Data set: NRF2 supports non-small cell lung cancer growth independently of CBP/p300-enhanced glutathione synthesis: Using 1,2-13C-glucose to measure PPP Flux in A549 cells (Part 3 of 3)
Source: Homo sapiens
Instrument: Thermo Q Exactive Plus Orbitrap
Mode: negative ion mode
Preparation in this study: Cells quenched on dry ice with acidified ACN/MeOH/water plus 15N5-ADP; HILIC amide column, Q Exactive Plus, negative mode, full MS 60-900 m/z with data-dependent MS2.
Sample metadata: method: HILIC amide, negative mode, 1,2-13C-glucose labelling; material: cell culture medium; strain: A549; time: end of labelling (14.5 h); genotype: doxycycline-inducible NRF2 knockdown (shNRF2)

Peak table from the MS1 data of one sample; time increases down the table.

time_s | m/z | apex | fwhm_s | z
75 | 256.192 | 1.0e5 | 1 | -
75 | 371.328 | 9.5e4 | 2 | -
75 | 128.045 | 9.5e4 | 2 | -
75 | 261.109 | 9.1e4 | 2 | -
75 | 295.085 | 9.1e4 | 8 | -
75 | 195.102 | 8.6e4 | 2 | -
75 | 444.406 | 8.5e4 | 1 | -
75 | 199.097 | 7.5e4 | 6 | -
75 | 201.149 | 7.4e4 | 2 | -
75 | 365.210 | 7.3e4 | 1 | -
75 | 229.144 | 7.1e4 | 4 | -
75 | 101.023 | 6.1e5 | 2 | -
75 | 88.011 | 6.1e5 | 2 | -
75 | 450.359 | 5.7e5 | 1 | 1
75 | 249.100 | 4.9e5 | 5 | -
75 | 123.901 | 2.8e5 | 10 | -
75 | 255.114 | 2.0e5 | 2 | -
75 | 159.065 | 1.8e5 | 5 | -
75 | 71.013 | 1.7e5 | 9 | -
75 | 418.069 | 1.4e5 | 2 | -
75 | 478.390 | 1.4e5 | 1 | -
75 | 185.045 | 1.3e5 | 2 | -
75 | 225.113 | 1.2e5 | 2 | -
75 | 61.985 | 1.2e5 | 2 | -
75 | 241.144 | 1.1e5 | 2 | -
75 | 135.044 | 1.1e5 | 3 | -
75 | 436.344 | 9.7e4 | 1 | -
75 | 339.102 | 9.6e4 | 1 | -
75 | 556.397 | 8.3e4 | 1 | -
75 | 103.039 | 7.5e4 | 6 | -
75 | 384.097 | 7.4e4 | 4 | -
75 | 115.075 | 1.2e6 | 4 | 1
75 | 422.328 | 4.9e5 | 2 | 1
75 | 383.992 | 3.4e5 | 1 | -
75 | 303.013 | 2.8e5 | 5 | -
75 | 89.023 | 1.7e5 | 4 | -
75 | 327.087 | 1.6e5 | 5 | -
75 | 356.972 | 1.5e5 | 1 | -
75 | 229.039 | 1.4e5 | 2 | -
75 | 305.010 | 1.3e5 | 3 | -
75 | 62.003 | 1.3e5 | 6 | -
75 | 274.048 | 1.2e5 | 2 | -
75 | 302.985 | 1.0e5 | 1 | -
75 | 549.104 | 9.1e4 | 2 | -
75 | 429.333 | 8.2e4 | 1 | -
75 | 181.086 | 7.9e4 | 2 | -
75 | 139.998 | 7.8e4 | 1 | -
75 | 213.088 | 7.4e4 | 2 | -
75 | 408.312 | 7.2e4 | 1 | -
75 | 194.038 | 7.0e4 | 3 | -
76 | 330.032 | 9.1e5 | 4 | 1
76 | 101.060 | 8.2e5 | 6 | 1
76 | 370.108 | 3.5e5 | 2 | -
76 | 187.060 | 2.8e5 | 2 | -
76 | 249.025 | 2.5e5 | 6 | -
76 | 425.124 | 2.3e5 | 5 | -
76 | 159.102 | 1.3e5 | 4 | -
76 | 278.153 | 1.2e5 | 2 | -
76 | 398.124 | 1.0e5 | 5 | -
76 | 298.060 | 9.2e4 | 16 | -
76 | 127.039 | 9.1e4 | 20 | -
76 | 125.060 | 9.1e4 | 3 | -
76 | 309.171 | 8.5e4 | 2 | -
76 | 180.037 | 7.6e4 | 6 | -
76 | 305.172 | 2.5e5 | 2 | -
76 | 119.975 | 2.0e5 | 5 | -
76 | 302.055 | 1.5e5 | 17 | -
76 | 229.134 | 8.9e4 | 2 | -
76 | 348.043 | 8.7e4 | 8 | -
76 | 113.034 | 8.1e4 | 7 | -
76 | 169.877 | 2.9e5 | 28 | -
76 | 153.030 | 1.1e5 | 8 | -
76 | 201.025 | 2.3e5 | 11 | -
76 | 213.055 | 1.8e5 | 10 | -
76 | 154.946 | 1.7e5 | 6 | -
76 | 232.979 | 1.6e5 | 7 | -
76 | 328.071 | 1.1e5 | 7 | -
76 | 131.025 | 1.0e5 | 2 | -
76 | 116.971 | 9.6e4 | 2 | -
76 | 89.042 | 9.1e4 | 3 | -
77 | 129.018 | 9.2e5 | 3 | -
77 | 196.994 | 2.5e5 | 26 | -
77 | 218.006 | 2.4e5 | 7 | -
77 | 185.012 | 1.4e5 | 2 | -
77 | 196.011 | 1.3e5 | 2 | -
77 | 85.028 | 2.0e5 | 3 | -
77 | 327.057 | 1.9e5 | 4 | -
77 | 95.024 | 1.9e5 | 28 | -
77 | 250.981 | 1.2e5 | 5 | -
77 | 132.028 | 1.0e5 | 4 | -
77 | 133.032 | 1.0e5 | 3 | -
77 | 130.956 | 9.5e4 | 8 | -
77 | 292.946 | 7.7e4 | 26 | -
77 | 172.957 | 1.0e6 | 23 | -
77 | 134.035 | 5.1e5 | 4 | -
77 | 202.987 | 4.9e5 | 53 | -
77 | 61.971 | 1.5e5 | 7 | -
77 | 248.948 | 8.1e4 | 5 | -
77 | 174.954 | 7.9e4 | 5 | -
77 | 175.000 | 7.4e4 | 8 | -
